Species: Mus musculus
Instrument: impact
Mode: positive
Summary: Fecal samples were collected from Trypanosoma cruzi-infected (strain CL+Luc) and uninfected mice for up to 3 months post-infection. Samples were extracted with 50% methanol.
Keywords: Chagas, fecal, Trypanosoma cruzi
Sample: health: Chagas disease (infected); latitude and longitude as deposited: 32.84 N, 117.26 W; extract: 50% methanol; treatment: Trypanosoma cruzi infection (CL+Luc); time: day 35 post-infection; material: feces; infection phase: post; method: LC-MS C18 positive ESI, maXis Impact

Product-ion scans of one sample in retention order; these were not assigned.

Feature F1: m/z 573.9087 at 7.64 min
strong (>30%): 103.043 108.093 117.097 157.127 175.137 217.197 233.177 253.219 375.197 433.237 491.288 547.364 549.321
medium (5-30%): 115.078 161.085 186.127 317.159 389.252 434.247 550.333 570.388 571.401

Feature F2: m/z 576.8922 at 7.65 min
strong (>30%): 103.045 117.095 157.109 175.138 313.198 433.247 491.284 547.366 549.326
medium (5-30%): 79.071 118.096 221.133 233.179 270.315 317.157 331.209 375.201 389.257 547.873 574.332

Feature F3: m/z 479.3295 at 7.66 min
strong (>30%): 165.096 187.041 395.259
medium (5-30%): 95.089 133.104 135.121 147.119 149.103 166.102 177.094 188.040 191.108 313.214 327.195 339.271 396.260 461.303 477.331

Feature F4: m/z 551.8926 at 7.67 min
strong (>30%): 87.048 95.090 117.095 131.075 133.089 157.111 175.136 255.157 273.128 389.223 447.268 505.298 525.352 525.848
medium (5-30%): 117.064 331.176 549.364 550.383

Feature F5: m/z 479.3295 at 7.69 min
strong (>30%): 165.094 327.195 395.257 396.264
medium (5-30%): 69.077 95.091 121.107 135.120 149.101 166.098 175.113 187.037 205.126 231.141 315.235 326.184 328.195 395.211 397.266 461.304 462.309 477.298

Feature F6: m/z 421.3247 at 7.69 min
strong (>30%): 165.095
medium (5-30%): 93.076 107.089 133.106 135.119 137.101 145.107 147.121 151.080 159.120 161.138 166.097 173.138 175.153 187.154 201.166 205.124
weak (<5%): 105.076 149.099 191.107 203.111 400.369

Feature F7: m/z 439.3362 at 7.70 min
strong (>30%): 107.091 121.105 165.095 205.128
medium (5-30%): 93.074 95.091 105.075 109.105 119.090 123.048 123.120 133.107 135.121 145.107 147.121 161.139 166.099 173.137 177.095 189.169 201.168 203.182

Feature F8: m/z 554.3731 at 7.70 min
strong (>30%): 99.082 103.044 108.087 117.060 117.096 145.106 175.138 184.078 186.124 255.158 313.205 331.210 371.227 389.220 389.258 390.257 447.262 505.301 525.355 525.855 526.352 551.391

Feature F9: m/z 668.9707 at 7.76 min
strong (>30%): 117.096 175.136 233.178 665.451
medium (5-30%): 87.050 99.084 103.044 108.090 115.082 133.089 157.111 157.126 186.127 291.219 313.204 333.152 389.253 449.237 623.365 624.365 642.428 642.923

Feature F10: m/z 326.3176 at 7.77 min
strong (>30%): 95.091 121.107 135.121 308.298 309.283
medium (5-30%): 67.061 69.075 79.061 81.075 83.092 93.075 97.107 98.065 107.091 109.107 111.118 139.116 149.136 151.153 247.244 310.286
weak (<5%): 97.070

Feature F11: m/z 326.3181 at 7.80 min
strong (>30%): 95.091 109.107 121.107 135.123 308.298 309.281
medium (5-30%): 62.065 69.076 81.076 83.091 91.057 93.076 97.105 98.064 107.090 111.085 111.121 123.120 149.137 247.243 265.255 310.286

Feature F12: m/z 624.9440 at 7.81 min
strong (>30%): 622.030
medium (5-30%): 87.049 103.044 115.081 117.096 157.125 175.136 233.177 313.200 361.184 477.268 477.994 540.006 558.013 593.349 623.033
weak (<5%): 108.092 205.112 419.228 535.313 598.400 621.419

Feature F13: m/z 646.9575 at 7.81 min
strong (>30%): 103.044 115.079 117.096 157.126 175.137 405.213 471.380 521.296 579.334 643.439
medium (5-30%): 87.049 99.086 233.176 313.204 331.215 347.173 389.255 463.251 620.420 620.914 637.383 644.440

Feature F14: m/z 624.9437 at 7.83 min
strong (>30%): 622.031
medium (5-30%): 99.085 117.096 175.136 233.180 361.183 477.991 540.011 621.421 623.032
weak (<5%): 87.049 103.044 108.090 157.124 303.147 389.253 419.226 558.019 593.354 598.409 621.893 621.944

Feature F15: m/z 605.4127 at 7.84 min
strong (>30%): 165.095
medium (5-30%): 99.085 103.045 108.092 117.096 157.127 161.084 166.100 175.138 233.179 313.203 317.157 371.242 375.199 389.253 431.393 433.240 491.281 549.320 576.387 603.420
weak (<5%): 81.037

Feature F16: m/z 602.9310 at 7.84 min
strong (>30%): 103.044 117.096 165.095 175.137 233.178
medium (5-30%): 87.048 99.084 115.082 125.103 157.108 161.086 255.164 313.202 317.160 375.207 389.252 433.239 491.290 549.327 576.384 599.402 601.411

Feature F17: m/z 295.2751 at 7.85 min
strong (>30%): 81.075 83.091 93.075 95.091 105.075 107.091 109.106 119.090 121.106 133.106 135.121 147.122
medium (5-30%): 91.060 97.106 123.121 149.138 161.138 163.151 175.153 189.168 245.230 263.239

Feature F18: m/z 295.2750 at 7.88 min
strong (>30%): 81.076 83.091 93.075 95.090 97.106 105.075 107.090 109.106 119.091 121.106 133.106 135.121 147.121 149.138 161.137 245.230
medium (5-30%): 67.061 79.060 91.060 123.121 175.151 263.241

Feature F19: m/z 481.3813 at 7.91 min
strong (>30%): 223.066 299.062 479.351
medium (5-30%): 107.090 109.103 149.102 165.092 179.072 225.053 226.046

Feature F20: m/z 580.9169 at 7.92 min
strong (>30%): 117.059 117.095 157.126 175.138 233.178 331.211 371.247 389.218 389.253 447.254 447.304 554.375 554.874 563.341 564.341 577.392 577.889 579.390
medium (5-30%): 81.038 313.163 505.297 506.299

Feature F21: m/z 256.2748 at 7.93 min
strong (>30%): 88.080 102.097 116.112 158.157
medium (5-30%): 74.065 130.128

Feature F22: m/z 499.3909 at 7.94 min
strong (>30%): 497.327 497.360
medium (5-30%): 335.260 347.256 469.372

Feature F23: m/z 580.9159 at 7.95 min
strong (>30%): 99.086 115.080 117.096 165.096 175.137 313.204 447.253 448.265 554.375 563.340
medium (5-30%): 331.207 371.246 505.321 554.875 577.891 578.389

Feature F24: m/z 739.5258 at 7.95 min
strong (>30%): 737.487 737.988
medium (5-30%): 86.102 99.085 116.076 117.096 120.085 157.126 175.137 233.178 263.143 459.360
weak (<5%): 108.090 133.090 157.109 186.126 331.212 389.252 447.299 460.363 595.328 736.481

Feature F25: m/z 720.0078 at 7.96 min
strong (>30%): 103.043 115.080 117.096 175.136 233.180 291.219 716.476 716.980
medium (5-30%): 99.085 108.092 133.092 157.127 184.077 186.127 313.204 435.225 447.295 609.342 667.386 693.450 715.979 717.480

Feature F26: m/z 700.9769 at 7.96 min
strong (>30%): 117.096 175.136 186.129
medium (5-30%): 87.050 99.086 103.044 108.090 115.079 157.109 233.181 313.199 331.213 371.242 389.250 391.199 447.292 449.236 507.282 545.369 565.321 623.364 681.401

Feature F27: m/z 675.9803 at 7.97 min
strong (>30%): 117.094 157.125 175.136 233.178
medium (5-30%): 87.050 99.085 103.045 108.090 115.080 133.090 137.111 163.101 186.127 249.138 347.169 405.214 447.295 463.255 579.334 637.377 672.443 673.444

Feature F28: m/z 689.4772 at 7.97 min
strong (>30%): 103.045 115.081 117.096 175.138 233.178 686.437
medium (5-30%): 99.086 108.090 131.072 133.089 157.126 235.120 253.135 333.152 391.192 449.238 507.276 565.318 623.360 681.411 686.939 687.440

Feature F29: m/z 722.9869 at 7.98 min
strong (>30%): 99.086 117.096 157.108 175.137 377.179
medium (5-30%): 103.042 115.081 118.099 131.074 157.126 184.075 186.129 233.179 255.158 319.138 331.211 371.244 389.251 493.266 551.303 609.351 667.381

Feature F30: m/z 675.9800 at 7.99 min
strong (>30%): 87.050 103.044 117.096 175.137 186.128 233.178 637.375
medium (5-30%): 99.086 108.091 115.080 157.110 157.125 313.200 389.255 405.210 463.247 505.340 521.299 579.341 638.381 649.434 672.451

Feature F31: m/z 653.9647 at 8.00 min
strong (>30%): 117.096 175.137 233.178 651.394
medium (5-30%): 99.085 103.044 108.089 115.080 118.102 137.111 157.127 186.127 205.111 361.189 389.255 419.230 429.289 447.291 477.273 535.312 593.353 627.428

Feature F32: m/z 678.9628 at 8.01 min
strong (>30%): 103.043 108.091 115.081 117.096 157.126 175.137 233.176 347.167 389.252 405.211 463.252 521.292 579.341 637.374
medium (5-30%): 87.050 99.085 176.141 186.126 313.202 447.299 649.442 676.471

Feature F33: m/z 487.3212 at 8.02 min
strong (>30%): 197.085
medium (5-30%): 81.076 95.089 109.106 123.122 133.108 151.119 169.090 181.091 198.088 199.079 223.099 231.105 235.102 237.118 263.135
weak (<5%): 135.121 154.069 195.105 219.105 221.085 221.124

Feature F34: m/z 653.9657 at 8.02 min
strong (>30%): 87.050 99.086 117.095 175.138 186.127 233.180 477.267 651.391
medium (5-30%): 103.044 108.090 115.080 147.070 157.108 157.127 331.212 361.185 389.252 419.228 447.297 535.309 593.357 650.441

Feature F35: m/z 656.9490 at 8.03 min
strong (>30%): 99.086 103.044 117.096 157.108 175.137 233.181 389.253 419.226 447.294 477.269 535.308 593.351 627.924 651.385
medium (5-30%): 87.050 108.091 131.076 313.199 371.243 478.269 627.418 652.404

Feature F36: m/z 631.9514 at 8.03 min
strong (>30%): 99.086 117.096 175.139 233.181
medium (5-30%): 87.050 103.044 108.093 115.082 157.108 157.126 179.103 291.222 375.203 389.253 433.245 487.323 491.293 549.329 550.330 605.413 605.913 607.368

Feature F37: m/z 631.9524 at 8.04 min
strong (>30%): 87.049 99.086 103.043 117.097 157.109 157.126 175.138 186.129 233.179 375.202 389.252 433.243 447.297 491.286 549.327 607.369
medium (5-30%): 161.084 255.160 291.221 605.411 605.909 629.447

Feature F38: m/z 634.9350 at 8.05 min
strong (>30%): 99.087 108.091 117.096 175.137 233.177 313.202 317.158 433.244 491.284 549.323 607.369
medium (5-30%): 87.050 103.044 157.106 157.127 161.083 186.127 375.198 389.256 447.296 605.414 633.410

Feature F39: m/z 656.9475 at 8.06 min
strong (>30%): 99.086 103.045 117.096 131.075 175.136 477.264 535.309
medium (5-30%): 108.090 157.106 233.177 277.219 313.200 361.189 389.252 419.222 505.332 506.343 593.354 641.409 651.392 652.400 655.417

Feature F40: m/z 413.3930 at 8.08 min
strong (>30%): 149.101 151.080 189.131
medium (5-30%): 150.104 152.082 175.116 190.134 191.110 205.127
weak (<5%): 81.076 121.107 135.122 163.076 165.095 174.110 177.094 177.133 189.100 203.148 209.161 217.161 219.141

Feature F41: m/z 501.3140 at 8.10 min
strong (>30%): 498.366 499.360

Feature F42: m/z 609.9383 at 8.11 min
strong (>30%): 117.060 117.096 157.127 175.138 233.179 313.203 447.264 583.398 583.896
medium (5-30%): 108.092 115.080 157.108 279.234 291.222 331.177 331.211 389.255 390.218 505.303 563.351 605.910 607.433

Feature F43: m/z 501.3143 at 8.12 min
strong (>30%): 499.341
weak (<5%): 119.089 135.120 483.350 498.351

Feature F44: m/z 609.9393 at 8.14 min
strong (>30%): 117.096 157.109 157.125 175.136 233.180 389.255 447.256 447.288 505.303 583.397 583.895 606.412
medium (5-30%): 87.047 99.085 115.079 117.058 175.099 313.203 389.214 506.308 563.348 607.401

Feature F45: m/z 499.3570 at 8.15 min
strong (>30%): 481.333 497.292 497.325 497.365
medium (5-30%): 177.093 482.338 483.354 496.310 496.376

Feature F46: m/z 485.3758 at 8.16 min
strong (>30%): 321.279 483.383
medium (5-30%): 322.286 482.262 482.373 483.267
weak (<5%): 399.323

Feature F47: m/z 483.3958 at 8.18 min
strong (>30%): 481.258 481.367
medium (5-30%): 165.097 321.280 399.327 451.354 480.326
weak (<5%): 257.080 322.290 331.261 395.293 400.330

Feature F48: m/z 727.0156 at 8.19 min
strong (>30%): 115.080 117.097 157.126 175.137 723.487 723.984
medium (5-30%): 87.049 99.086 103.044 108.089 133.090 157.109 186.129 215.149 233.177 391.199 447.298 449.239 507.276 623.365 681.404 725.477

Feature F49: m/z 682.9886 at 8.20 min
strong (>30%): 87.049 117.096 175.137 477.270
medium (5-30%): 99.085 103.044 108.090 115.080 118.099 157.125 186.130 233.179 291.219 313.202 331.210 389.251 419.225 447.296 535.306 593.346 651.395 679.465

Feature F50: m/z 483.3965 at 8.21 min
strong (>30%): 481.366
medium (5-30%): 321.281 331.261 399.321 451.357 453.372 454.368 481.254 481.297
weak (<5%): 133.104 395.299 465.379 480.351

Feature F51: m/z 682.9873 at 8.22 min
strong (>30%): 103.045 117.096 175.138 233.178
medium (5-30%): 87.048 99.085 108.091 115.080 147.069 157.107 157.126 186.129 205.111 361.188 389.252 419.230 477.267 535.304 593.353 594.355 651.397 679.461

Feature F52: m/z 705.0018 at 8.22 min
strong (>30%): 117.096 157.126 175.137 233.177 701.475
medium (5-30%): 87.050 99.086 103.045 108.092 115.079 157.108 184.076 389.252 405.213 447.293 463.255 505.334 521.293 579.337 637.384 695.429 701.979

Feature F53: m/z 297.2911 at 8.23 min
strong (>30%): 69.076 81.076 83.091 93.075 95.091 97.070 97.106 107.090 109.106 121.106 135.121 149.137 247.247
medium (5-30%): 79.060 111.085 123.122 139.116 153.132 163.152 177.168 191.184 265.258

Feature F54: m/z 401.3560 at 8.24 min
strong (>30%): 97.070 109.070 383.334
medium (5-30%): 81.076 95.091 107.091 109.106 110.073 121.106 123.085 133.106 135.122 147.121 149.137 159.121 161.137 163.116 177.131 271.209 299.240 365.323 384.337

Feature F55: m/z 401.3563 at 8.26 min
strong (>30%): 97.070 109.070
medium (5-30%): 81.076 95.091 107.090 109.106 110.073 121.106 123.085 123.122 133.106 135.121 147.121 149.137 159.121 161.137 175.153 177.131 271.209 299.240 365.323 383.333

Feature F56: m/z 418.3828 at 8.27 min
strong (>30%): 93.074 106.071 109.106 121.105 123.050 123.120 135.120 147.119 149.067 159.118 161.136 163.082 175.154 187.153 201.166 367.332 384.293 400.363
medium (5-30%): 316.264

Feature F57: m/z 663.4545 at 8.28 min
strong (>30%): 117.097 175.136 233.182 389.252 661.460
medium (5-30%): 87.051 103.044 115.080 131.076 133.088 157.108 157.124 375.198 433.243 447.294 491.277 549.326 607.370 608.384 634.423 634.931 660.426

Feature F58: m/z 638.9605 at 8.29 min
strong (>30%): 99.086 108.090 117.059 117.097 157.125 175.100 175.137 233.179 291.219 389.217 389.254 447.261 505.301 505.330 563.374 612.424 621.379
medium (5-30%): 115.081 157.108 331.212 635.430 636.071

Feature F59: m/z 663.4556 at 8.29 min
strong (>30%): 99.086 117.096 133.090 157.108 157.128 175.139 389.256 660.429 661.462
medium (5-30%): 89.066 103.043 108.088 115.079 131.075 166.133 233.177 433.241 447.290 505.332 549.334 660.086 660.765

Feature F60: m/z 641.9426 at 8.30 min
strong (>30%): 117.096 157.127 175.136 233.177 389.249 447.260 563.343 612.416 621.380
medium (5-30%): 89.064 99.086 117.060 131.078 157.105 177.115 215.152 331.171 419.262 505.301 506.306 612.926 640.410

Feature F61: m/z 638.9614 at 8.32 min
strong (>30%): 99.086 115.080 117.096 157.127 175.137 233.179 389.253 505.296 612.418 621.380 635.743
medium (5-30%): 87.049 108.091 117.061 313.169 313.204 389.216 447.256 447.293 505.333 563.340 635.407

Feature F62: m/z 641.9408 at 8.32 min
strong (>30%): 117.060 117.096 175.137 186.130 233.178 331.214 389.217 389.260 447.262 505.302 563.344 612.410 621.377
medium (5-30%): 87.049 99.086 133.090 291.219 313.198 371.243 429.262 593.387 612.910

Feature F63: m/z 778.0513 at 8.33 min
strong (>30%): 99.086 117.096 175.137 233.179
medium (5-30%): 87.050 103.044 108.090 115.081 133.091 157.108 157.126 186.128 215.150 291.220 297.159 313.202 319.142 447.295 493.262 551.306 725.423 774.513
